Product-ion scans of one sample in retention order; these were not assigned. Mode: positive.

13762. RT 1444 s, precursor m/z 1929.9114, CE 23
mz,intensity
186.399,76
192.390,78
202.089,81
244.393,71
321.902,85
357.666,100
552.653,90
1869.855,88

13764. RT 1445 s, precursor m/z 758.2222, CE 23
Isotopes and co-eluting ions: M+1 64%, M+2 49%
mz,intensity
80.948,4
128.862,4
149.045,7
167.056,8
221.085,9
225.044,12
239.095,21
281.051,30
295.103,4
299.062,100
300.063,5
341.019,11
355.070,40
359.027,32
369.123,5
415.036,39
429.089,54
503.106,53
758.223,10

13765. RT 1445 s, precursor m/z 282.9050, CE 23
mz,intensity
80.023,100
92.068,79
203.194,71

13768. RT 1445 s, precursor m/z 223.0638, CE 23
mz,intensity
86.455,15
94.178,17
165.658,13
223.064,100

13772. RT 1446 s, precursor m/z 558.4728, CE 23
mz,intensity
84.885,82
189.154,90
246.889,88
317.363,100
474.105,92

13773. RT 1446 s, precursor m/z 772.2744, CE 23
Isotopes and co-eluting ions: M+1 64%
mz,intensity
81.885,84
98.958,100
255.211,91
273.176,88
283.168,92
415.807,85

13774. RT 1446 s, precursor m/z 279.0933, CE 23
mz,intensity
78.028,21
80.937,22
83.028,20
160.127,20
162.185,20
175.925,20
207.252,22
214.786,20
268.337,22
279.093,100

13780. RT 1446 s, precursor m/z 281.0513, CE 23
mz,intensity
53.244,44
55.703,44
61.950,44
69.678,46
78.393,43
88.365,43
98.981,50
109.610,50
127.557,48
214.652,47
281.051,100

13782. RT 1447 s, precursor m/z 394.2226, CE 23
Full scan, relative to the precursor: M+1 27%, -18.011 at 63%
mz,intensity
62.843,85
64.550,79
86.421,97
106.530,79
174.512,95
190.710,91
237.234,88
269.895,100
279.606,87

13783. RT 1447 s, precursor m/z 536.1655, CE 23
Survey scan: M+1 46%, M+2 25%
mz,intensity
58.907,24
208.042,28
217.114,27
281.052,31
299.062,100
415.038,37
458.455,27
474.801,26
506.590,28

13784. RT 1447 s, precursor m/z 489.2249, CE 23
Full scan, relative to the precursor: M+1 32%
mz,intensity
57.086,8
58.062,7
236.096,8
272.930,8
386.875,9
489.225,100

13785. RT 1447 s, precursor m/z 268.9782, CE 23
mz,intensity
55.455,89
57.921,85
59.618,91
64.471,91
68.691,100
70.078,82
90.558,95
90.771,97
91.412,93
122.564,90

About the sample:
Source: Homo sapiens
MS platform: Thermo Orbitrap Exploris 240
Preparation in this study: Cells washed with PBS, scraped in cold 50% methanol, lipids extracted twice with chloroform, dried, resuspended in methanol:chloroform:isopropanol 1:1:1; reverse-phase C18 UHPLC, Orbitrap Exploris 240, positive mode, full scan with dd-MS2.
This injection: treatment: mock infection; strain: HFF-hTERT fibroblasts; material: cultured fibroblast cells; time: 72 hours post infection; chromatography: Reversed phase; Phenomenex Kinetex C18 (100 x 2.1mm,2.6um)
Dataset: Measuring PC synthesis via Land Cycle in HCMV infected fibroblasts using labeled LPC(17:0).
